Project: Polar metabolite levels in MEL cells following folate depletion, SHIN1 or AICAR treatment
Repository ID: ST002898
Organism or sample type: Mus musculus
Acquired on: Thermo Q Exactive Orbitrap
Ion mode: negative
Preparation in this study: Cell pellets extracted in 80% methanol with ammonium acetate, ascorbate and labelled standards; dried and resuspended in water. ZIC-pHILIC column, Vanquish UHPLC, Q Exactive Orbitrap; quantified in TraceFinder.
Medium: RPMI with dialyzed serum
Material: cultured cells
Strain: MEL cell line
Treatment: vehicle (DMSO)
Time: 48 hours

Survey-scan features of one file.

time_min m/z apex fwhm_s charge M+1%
2.07 554.310 1.6e5 16 1 33
2.07 169.123 1.2e5 13 - -
2.07 176.071 1.1e5 10 - -
2.07 322.213 8.3e4 13 - -
2.07 795.558 7.2e4 45 - -
2.07 411.068 6.9e4 7 - -
2.07 456.238 6.2e4 12 - -
2.07 395.257 6.1e4 16 - -
2.07 369.312 6.0e4 13 - -
2.09 209.056 9.0e5 9 1 12
2.09 333.091 3.9e5 9 - -
2.09 192.048 3.1e5 9 - -
2.09 273.061 2.1e5 9 - -
2.09 316.031 1.9e5 9 - -
2.09 221.081 1.4e5 9 - -
2.09 313.056 1.2e5 12 - -
2.09 201.113 1.2e5 9 - -
2.09 177.092 1.1e5 12 - -
2.09 481.246 1.1e5 35 - -
2.09 528.293 8.7e4 13 - -
2.12 285.025 7.3e5 10 1 11
2.12 174.040 4.0e5 7 - -
2.12 114.019 3.0e5 7 - -
2.12 211.024 2.8e5 10 - -
2.12 281.041 2.5e5 9 - -
2.12 313.129 2.4e5 10 - -
2.12 125.012 2.3e5 7 - -
2.12 482.253 2.0e5 33 - -
2.12 397.236 1.5e5 14 - -
2.12 98.996 1.1e5 6 - -
2.12 434.095 1.0e5 16 - -
2.12 173.118 1.0e5 16 - -
2.12 441.262 1.0e5 13 - -
2.12 391.052 9.1e4 14 - -
2.12 451.089 9.0e4 12 - -
2.12 457.246 8.5e4 22 - -
2.12 293.188 7.9e4 12 - -
2.12 402.068 7.4e4 12 - -
2.12 495.261 6.0e4 33 - -
2.14 210.040 5.7e5 14 - -
2.14 240.160 3.3e5 10 - -
2.14 353.209 2.2e5 13 - -
2.14 370.107 1.2e5 6 - -
2.14 230.066 1.1e5 12 - -
2.17 72.993 7.7e5 9 - -
2.17 341.281 6.9e5 12 1 20
2.17 133.014 6.0e5 9 - -
2.17 319.118 5.8e5 9 1 20
2.17 270.061 4.6e5 14 - -
2.17 227.019 3.9e5 10 - -
2.17 238.035 3.4e5 9 - -
2.17 283.191 3.1e5 13 1 19
2.17 465.105 2.6e5 9 - -
2.17 141.092 2.6e5 13 - -
2.17 423.095 2.4e5 12 - -
2.17 314.015 1.9e5 10 - -
2.17 764.524 1.3e5 23 - -
2.17 151.113 1.2e5 7 - -
2.17 229.134 9.7e4 12 - -
2.17 276.072 8.6e4 14 - -
2.17 780.576 8.1e4 68 - -
2.17 228.065 7.8e4 6 - -
2.17 464.109 7.6e4 6 - -
2.17 239.103 7.3e4 7 - -
2.17 185.118 7.1e4 14 - -
2.17 239.091 7.1e4 6 - -
2.17 673.483 6.7e4 63 - -
2.17 246.120 6.3e4 6 - -
2.17 258.028 6.2e4 6 - -
2.19 515.084 5.9e5 7 1 20
2.19 806.594 5.0e5 78 1 47
2.19 203.019 5.0e5 11 - -
2.19 198.040 3.3e5 37 - -
2.19 309.183 2.9e5 12 - -
2.19 166.014 2.4e5 13 - -
2.19 131.035 2.3e5 10 - -
2.19 275.040 2.1e5 10 - -
2.19 593.062 1.9e5 6 - -
2.19 239.140 1.5e5 98 - -
2.19 305.051 1.5e5 14 - -
2.19 832.609 1.4e5 79 1 57
2.19 328.067 1.3e5 36 - -
2.19 195.102 9.2e4 7 - -
2.19 422.098 6.9e4 10 - -
2.19 145.123 6.9e4 6 - -
2.19 728.561 6.0e4 63 - -
2.21 264.998 7.2e5 9 1 14
2.21 265.157 6.2e5 9 - -
2.21 448.306 3.7e5 12 1 24
2.21 225.051 3.6e5 9 - -
2.21 113.061 2.7e5 9 - -
2.21 187.007 2.0e5 7 - -
2.21 331.067 1.8e5 10 - -
2.21 481.100 1.8e5 10 - -
2.21 514.088 1.7e5 7 - -
2.21 470.254 1.5e5 23 2 46
2.21 266.030 1.4e5 9 - -
2.21 607.115 1.3e5 9 - -
2.21 233.030 1.3e5 6 - -
2.21 958.520 1.2e5 20 2 105
